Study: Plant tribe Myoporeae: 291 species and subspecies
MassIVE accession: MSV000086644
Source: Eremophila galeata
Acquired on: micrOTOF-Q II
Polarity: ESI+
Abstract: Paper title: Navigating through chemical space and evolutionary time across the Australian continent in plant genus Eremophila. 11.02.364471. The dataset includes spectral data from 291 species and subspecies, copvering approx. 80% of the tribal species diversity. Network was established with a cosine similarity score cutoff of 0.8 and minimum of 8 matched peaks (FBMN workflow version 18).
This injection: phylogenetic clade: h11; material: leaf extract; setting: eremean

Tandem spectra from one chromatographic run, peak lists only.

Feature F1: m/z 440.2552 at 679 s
strong (>30%): 301.2121 123.1161 387.2121 109.1025
medium (5-30%): 121.1030 107.0872 405.2232 95.0855 302.2173 255.2126 135.1189 273.2227 83.0818 283.2105 81.0688 119.0845 201.1676 188.1467 147.1129 161.1330 405.2756 388.2215 319.2405 245.1531 233.1563 69.0686 193.1104 231.1418 137.0552 199.1620 149.1325 185.1386 133.1124 213.1873 227.1772 267.2278

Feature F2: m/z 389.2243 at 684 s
strong (>30%): 95.0852 121.1009 109.1008 107.0855 267.2114 133.1021 285.2190 119.0862 81.0701 93.0696 173.1323 159.1197 257.2286 105.0685 135.1142 145.1026 161.1340 149.1316 187.1466 147.1160 171.1173 211.1480 201.1636 175.1499 185.1319 197.1320 123.1159
medium (5-30%): 157.1020 149.0979 79.0549 175.1097 69.0700 67.0524 131.0869 163.1473 143.0853

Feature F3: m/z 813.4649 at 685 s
strong (>30%): 389.2315
medium (5-30%): 285.2210 390.2350 257.2257 361.2371 303.2320 371.2203 267.2088 407.2433 286.2219
weak (<5%): 362.2404 258.2297 304.2342 372.2201

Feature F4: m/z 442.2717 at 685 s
strong (>30%): 285.2227 257.2267 389.2330 267.2113 121.1001 95.0864 187.1479 135.1163 201.1662 361.2365 109.0996
medium (5-30%): 286.2222 149.1327 303.2289 390.2302 371.2208 175.1519 81.0685 123.1178 173.1343 159.1156 268.2119 147.1148 163.1471 161.1325 211.1525 133.0996 258.2303 107.0885 177.1652 161.0963 149.1011 362.2376 229.1641 215.1803 185.1383

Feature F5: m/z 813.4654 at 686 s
strong (>30%): 389.2318
medium (5-30%): 361.2356 390.2358 285.2201 303.2303 257.2254 371.2213 267.2089 407.2436
weak (<5%): 362.2396 286.2231 372.2217 258.2293

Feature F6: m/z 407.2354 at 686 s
strong (>30%): 257.2267 95.0848 109.1009 135.1172 81.0700 121.1016 201.1634 163.1512 173.1298 149.1303 147.1161 119.0851 285.2211 107.0850 161.1330 267.2048 175.1473 133.1019 105.0703 187.1455
medium (5-30%): 258.2277 361.2389 123.1175 93.0715 159.1166 145.0998 67.0525 131.0860 211.1424 163.1121 389.2386 169.0968 83.0850 108.0863 247.1696 185.1312

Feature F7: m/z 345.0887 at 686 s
strong (>30%): 312.0636 330.0720 329.0685 311.0549 287.0511
medium (5-30%): 295.0580 284.0703 313.0705 269.0444 331.0761 315.0513 285.0794 300.0609 288.0576 316.0518 311.1080 241.0408
weak (<5%): 296.0602 254.0617 266.0460 283.0612 302.1067 314.0772 256.0748 147.1151

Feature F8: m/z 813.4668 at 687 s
strong (>30%): 389.2316
medium (5-30%): 390.2359 285.2211 257.2250 361.2359 303.2310 371.2195 267.2098 407.2440 362.2389
weak (<5%): 286.2244 258.2276 304.2340

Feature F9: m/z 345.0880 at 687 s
strong (>30%): 312.0619 330.0690 329.0670 295.0587
medium (5-30%): 287.0538 311.0525 313.0647 284.0700 315.0447 269.0429 331.0742 288.0659 121.0273
weak (<5%): 285.0701 299.0503 255.0731 301.0668 300.0571 295.1205 316.0543 296.0720 283.0623 302.0853 271.0557

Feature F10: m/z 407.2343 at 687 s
strong (>30%): 257.2238 95.0848 121.1011 109.1008 133.1014 107.0843 135.1151 81.0695 285.2236 149.1300 163.1509 187.1473 201.1636 173.1318
medium (5-30%): 175.1478 147.1164 119.0852 93.0701 145.1030 267.2125 105.0699 159.1172 161.1373 361.2380 123.1167 303.2267 67.0554 211.1490 215.1834 149.0948 258.2249 131.0858 189.1265 79.0527 69.0685 188.1700

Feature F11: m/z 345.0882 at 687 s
strong (>30%): 312.0623 330.0738 329.0634 311.0551
medium (5-30%): 287.0533 315.0497 295.0594 284.0686 313.0666 331.0778 269.0441 284.1225 288.0565 295.1172 296.0647
weak (<5%): 300.0660 283.0667 301.0627 314.0703 183.0228 285.0754 121.0324 297.0385

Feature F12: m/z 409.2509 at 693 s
strong (>30%): 95.0862 109.1007 135.1156 81.0692 287.2351 107.0857 305.2466 269.2272 123.1164 121.1013 149.1312 93.0680 119.0877 161.1319 147.1171 163.1464 133.1001 213.1627 69.0695
medium (5-30%): 203.1798 259.2422 189.1614 173.1294 199.1512 83.0862 175.1448 270.2308 163.1082 137.1326 288.2375 187.1510 105.0714 185.1338 67.0530 391.2438 249.1902

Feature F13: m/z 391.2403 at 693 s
strong (>30%): 95.0846 121.1010 109.1005 135.1165 107.0853 287.2377 93.0691 269.2271 147.1181 81.0682 133.1008 173.1336 161.1326 149.1300 105.0701 187.1476 175.1499 119.0858 145.1013 159.1170 123.1163
medium (5-30%): 391.2425 227.1781 83.0848 213.1619 163.1472 123.0788 201.1603 131.0889 137.0949 185.1291 67.0538 148.1196 157.1010 199.1478 125.0973

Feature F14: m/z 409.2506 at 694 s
strong (>30%): 109.1000 95.0849 121.1003 305.2478 287.2356 269.2267 135.1177 123.1155 81.0691 107.0847 133.1004 163.1467 149.1313 147.1167 259.2453 93.0685
medium (5-30%): 161.1302 175.1478 67.0534 69.0684 119.0883 83.0856 189.1650 137.1325 203.1792 213.1611 391.2537 199.1426 177.1614 187.1456 227.1769 145.1020 288.2420 105.0674 173.1319 110.1020

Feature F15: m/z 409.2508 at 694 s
strong (>30%): 95.0858 109.1008 305.2470 287.2376 269.2269 121.1011 135.1163 107.0851 123.1163 81.0684 149.1323 147.1173
medium (5-30%): 259.2387 163.1473 133.1011 161.1321 175.1467 203.1802 288.2423 189.1609 199.1460 187.1483 93.0702 177.1641 391.2469 83.0844 69.0701 149.0971 105.0693 119.0861 137.1316 145.0999 173.1328 159.1164 306.2543 270.2276

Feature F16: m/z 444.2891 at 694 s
strong (>30%): 305.2513 287.2355 391.2441 269.2269 95.0846 121.0999 109.1011 123.1194
medium (5-30%): 149.1302 288.2355 135.1152 147.1186 270.2277 306.2531 199.1497 259.2454 81.0712 173.1308 107.0827 392.2517 137.0949 187.1491 69.0701 145.1018 231.1778 189.1670 133.1028 159.1199 163.1497 99.0434 363.2522 161.1247 191.1378 96.0845 110.1033 137.1323

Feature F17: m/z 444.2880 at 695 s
strong (>30%): 287.2368 305.2448 269.2278 391.2452 109.0992 95.0849 121.0995 123.1195 149.1313 135.1161 288.2392 259.2406
medium (5-30%): 161.1311 163.1482 81.0686 373.2347 175.1481 392.2508 137.1318 107.0827 270.2315 217.1575 119.0819 306.2578 227.1792 199.1480 213.1660 147.1150 249.1955 83.0846 191.1458 179.1099 185.1302 203.1776 133.0964 177.1640

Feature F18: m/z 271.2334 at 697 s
strong (>30%): 95.0849 81.0701 121.1002 107.0873 175.1472 135.1164 93.0703 133.1008 109.1008 149.1329 161.1331 119.0859 105.0691 67.0527 123.1173 215.1787
medium (5-30%): 163.1486 147.1139 79.0554 145.1023 201.1638 159.1139 69.0699 173.1333 189.1647 131.0880 177.1625 162.1383 91.0573 82.0720 97.1014 187.1469 202.1756 77.0371 176.1587 108.0860

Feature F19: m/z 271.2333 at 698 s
strong (>30%): 95.0844 81.0692 107.0860 121.1004 109.1008 93.0711 105.0689 133.1012 119.0841 161.1332 147.1167 175.1500 149.1335 135.1176 215.1820
medium (5-30%): 67.0554 201.1654 189.1622 123.1199 91.0529 159.1166 79.0546 131.0847 187.1454 173.1315 163.1518 229.1951 83.0851 69.0708 177.1622 145.1038 137.1339 230.1966 216.1815 203.1776 148.1171

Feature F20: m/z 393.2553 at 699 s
strong (>30%): 95.0846 109.1009 289.2518 121.1018 107.0856 81.0701 135.1174 161.1301 149.1316 133.1003 93.0708 173.1322 271.2404 163.1460 119.0863
medium (5-30%): 147.1197 215.1747 145.1011 123.1193 269.2274 189.1634 105.0699 175.1459 159.1212 83.0844 201.1620 96.0877 287.2572 137.0975 177.1619 67.0530 79.0540 164.1485 151.1128 187.1502 199.1462

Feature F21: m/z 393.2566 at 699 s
strong (>30%): 95.0858 121.1003 109.1014 81.0690 135.1161 149.1332 161.1336 123.1175 107.0843 175.1460 119.0851 289.2518 271.2419 159.1169 215.1799 93.0691 133.1014 147.1162 163.1481 105.0705
medium (5-30%): 173.1325 189.1581 137.1295 177.1607 187.1486 96.0887 67.0540 272.2514 83.0853 269.2204 91.0545 287.2280 79.0533 69.0679 191.1780 229.1935

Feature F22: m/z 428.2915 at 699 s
strong (>30%): 271.2424 81.0692 121.1018 95.0858 149.1351 161.1323 107.0838 375.2553 147.1147 187.1461 109.1008 215.1795 163.1452 133.0998
medium (5-30%): 123.1152 135.1172 175.1468 173.1308 119.0881 159.1187 177.1644 105.0688 145.0997 189.1670 272.2430 201.1637 93.0710 110.1049 269.2337 203.1805 67.0532 229.1892 148.1181 97.0997 79.0519 131.0870

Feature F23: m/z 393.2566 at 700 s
strong (>30%): 109.1010 95.0855 81.0699 107.0857 135.1160 123.1166 149.1324 93.0692 289.2511 147.1158 271.2424 175.1468 121.1015 161.1317 189.1609 133.1028 163.1480 201.1642 159.1157 119.0835
medium (5-30%): 173.1359 215.1821 145.0984 187.1512 105.0713 177.1645 91.0547 67.0515 164.1471 97.1033 79.0537 162.1354 287.2320 137.1321 83.0900 165.1255

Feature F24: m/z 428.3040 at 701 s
strong (>30%): 271.2410 95.0859 149.1295 215.1790 109.1005 175.1483 107.0835 81.0689 135.1167 161.1340 375.2545 121.1001
medium (5-30%): 93.0703 272.2430 137.1314 145.1002 147.1193 133.1006 163.1480 173.1305 177.1619 189.1640 123.1151 119.0847 159.1155 67.0542 105.0720 201.1639 229.1999 376.2557 216.1788 187.1507 273.2489 69.0733 251.1439 131.0858

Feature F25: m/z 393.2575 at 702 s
strong (>30%): 135.1165 95.0852 121.1010 107.0850 81.0704 109.1021 271.2424 149.1326 123.1149 147.1166 289.2570 161.1327 133.1006 215.1808 163.1461 93.0698
medium (5-30%): 175.1475 189.1615 105.0699 119.0870 177.1656 69.0694 201.1654 145.1015 137.1299 187.1446 91.0539 173.1329 97.1018 148.1185 159.1172 162.1348 272.2443 131.0861 83.0878 179.1457

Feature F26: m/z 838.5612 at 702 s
strong (>30%): 375.2566 271.2410 393.2627 376.2514
medium (5-30%): 428.2929 429.3038 272.2439 410.2991 394.2660 95.0858 394.3246 411.2717 289.2524 149.1269
weak (<5%): 430.3005 163.1491 391.2528 123.1136 229.2077 395.3069 369.2201 412.2865 395.2496

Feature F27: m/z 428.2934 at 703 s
strong (>30%): 271.2401 95.0851 81.0702 121.1024 149.1327 109.1010 161.1340 215.1821 135.1178 107.0863 133.0993 147.1197 163.1483 123.1169
medium (5-30%): 175.1475 272.2444 177.1631 93.0686 159.1178 201.1630 119.0869 105.0691 187.1477 173.1319 229.1947 375.2567 189.1650 150.1347 96.0892 79.0550 145.0981 203.1764 83.0849 216.1831 137.1317 122.1116

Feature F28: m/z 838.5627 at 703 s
strong (>30%): 375.2520 428.3005 271.2416
medium (5-30%): 393.2638 429.2985 376.2601 410.2885 272.2426 121.1024 394.2717
weak (<5%): 411.2932 375.3873 377.2713 430.3054 123.1186

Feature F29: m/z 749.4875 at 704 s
strong (>30%): 645.4901 749.4908 271.2407 375.2545 646.4905 109.1009 121.0998 149.1310
medium (5-30%): 175.1456 95.0858 163.1482 81.0693 123.1160 541.4774 542.4795 646.5853 215.1786 119.0845 147.1161 647.4773 229.1877 161.1303 135.1157 373.2369 177.1610 107.0904 189.1651 272.2465 319.1984 133.1004 293.1797 201.1715 269.2268 376.2570 589.4227 69.0701

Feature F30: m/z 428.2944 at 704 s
strong (>30%): 271.2424 81.0692 121.1015 107.0847 149.1311 135.1172 161.1323 95.0864 147.1169 123.1157 215.1790 175.1484 109.1004 133.1017 163.1480
medium (5-30%): 272.2477 105.0708 119.0857 375.2532 187.1458 189.1628 177.1614 93.0680 201.1643 229.1949 173.1346 137.1319 159.1162 145.0986 162.1324 69.0710 122.1042 216.1922 191.1793 79.0556 136.1205

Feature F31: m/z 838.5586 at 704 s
strong (>30%): 375.2527 428.2979 271.2426
medium (5-30%): 376.2513 410.2881 393.2608 272.2480 429.3084
weak (<5%): 411.2799 394.2653 123.1171 377.2552

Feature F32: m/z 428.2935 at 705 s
strong (>30%): 271.2407 121.1001 95.0867 149.1333 81.0702 109.1008 215.1788 135.1172 161.1312 107.0862 119.0851 123.1164 147.1171 163.1504 159.1168 93.0686
medium (5-30%): 133.1018 175.1478 105.0700 272.2433 375.2494 201.1658 187.1488 191.1818 177.1653 145.1018 137.1324 173.1322 189.1608 376.2471 216.1792 79.0519 150.1404 136.1232 229.1944 176.1517

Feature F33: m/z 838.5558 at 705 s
strong (>30%): 375.2525 428.3030 271.2436
medium (5-30%): 376.2570 393.2651 410.2985 429.3018 272.2468 394.2738
weak (<5%): 377.2600 231.2132 411.2911

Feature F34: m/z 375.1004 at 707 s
strong (>30%): 81.0697 121.1006 107.0851 95.0858 109.1008 119.0846 135.1160 93.0690 271.2440 161.1310 149.1331 147.1180 105.0699 133.1006 123.1149 215.1806
medium (5-30%): 159.1161 69.0701 175.1493 173.1292 163.1474 360.0837 345.0593 91.0540 177.1624 187.1464 79.0535 145.1003 131.0841 67.0532 201.1639 189.1649 83.0838 137.1311 272.2471 342.0760

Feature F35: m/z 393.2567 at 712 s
strong (>30%): 95.0854 81.0691 109.1004 123.1165 289.2529 135.1145 121.1015 107.0860 147.1156 93.0682 119.0846
medium (5-30%): 161.1311 149.1352 271.2388 133.0986 83.0851 69.0706 145.0997 105.0711 201.1633 272.2397 291.2641 159.1185 175.1501 215.1853 177.1600 163.1487 187.1480 131.0850 97.0994 67.0538 97.0659 79.0546 173.1317 290.2516 177.1272

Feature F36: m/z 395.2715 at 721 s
strong (>30%): 109.1008 95.0853 81.0689 135.1170 121.1010 123.1161 149.1310 273.2575 107.0843 291.2697 83.0846 163.1499 93.0699
medium (5-30%): 177.1622 97.1019 69.0695 137.1333 67.0533 217.1931 189.1617 292.2697 147.1180 133.1001 119.0857 96.0870 274.2599 191.1809 151.1458 161.1309 105.0706 203.1784 111.1171 136.1217 175.1508 105.0176 79.0510

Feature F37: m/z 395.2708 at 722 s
strong (>30%): 109.1011 95.0851 81.0694 135.1167 149.1325 273.2571 123.1162 121.1017 291.2679 107.0855 163.1484 97.1011 137.1311
medium (5-30%): 83.0848 69.0698 177.1625 93.0698 67.0541 111.1163 189.1633 217.1935 191.1787 203.1776 175.1467 161.1340 274.2624 151.1464 133.1022 147.1171 105.0687 110.1050 150.1341 79.0546 136.1203 124.1213 96.0872

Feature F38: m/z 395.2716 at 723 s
strong (>30%): 95.0854 109.1010 81.0693 135.1165 123.1170 149.1322 121.1012 273.2580 291.2685 107.0865 163.1486 83.0849
medium (5-30%): 93.0700 69.0698 97.1019 177.1642 137.1322 217.1947 111.1174 161.1317 67.0552 147.1167 133.1018 191.1792 175.1499 151.1486 203.1783 110.1040 119.0863 189.1648 274.2622 292.2730 105.0186 136.1207 150.1347 79.0531

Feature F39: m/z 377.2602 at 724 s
strong (>30%): 375.1065 95.0846 361.0862 360.0814 345.0620 121.1005 346.0614 81.0692 109.1014
medium (5-30%): 149.1333 119.0847 107.0857 93.0690 135.1171 133.1007 147.1171 105.0699 161.1325 123.1163 271.2383 177.1635 67.0544 215.1823 79.0540 159.1177 97.1013 148.1196 315.0779 175.1455 163.1471 273.2537 131.0889 145.0974 362.0863 83.0838 317.0582

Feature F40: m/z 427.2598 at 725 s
strong (>30%): 137.0961 201.1609 95.0854 159.1168 161.1333 121.1024 145.1004 105.0712 133.1009 119.0857 149.1319 107.0853 137.1337 175.1473 109.1009 147.1148 113.0969 81.0695 229.1952 123.1167 189.1661 93.0698 135.1176 287.2377
medium (5-30%): 151.1103 187.1481 269.2281 151.1497 173.1316 271.2378 247.2073 215.1782 69.0695 97.1017 141.1302 202.1612
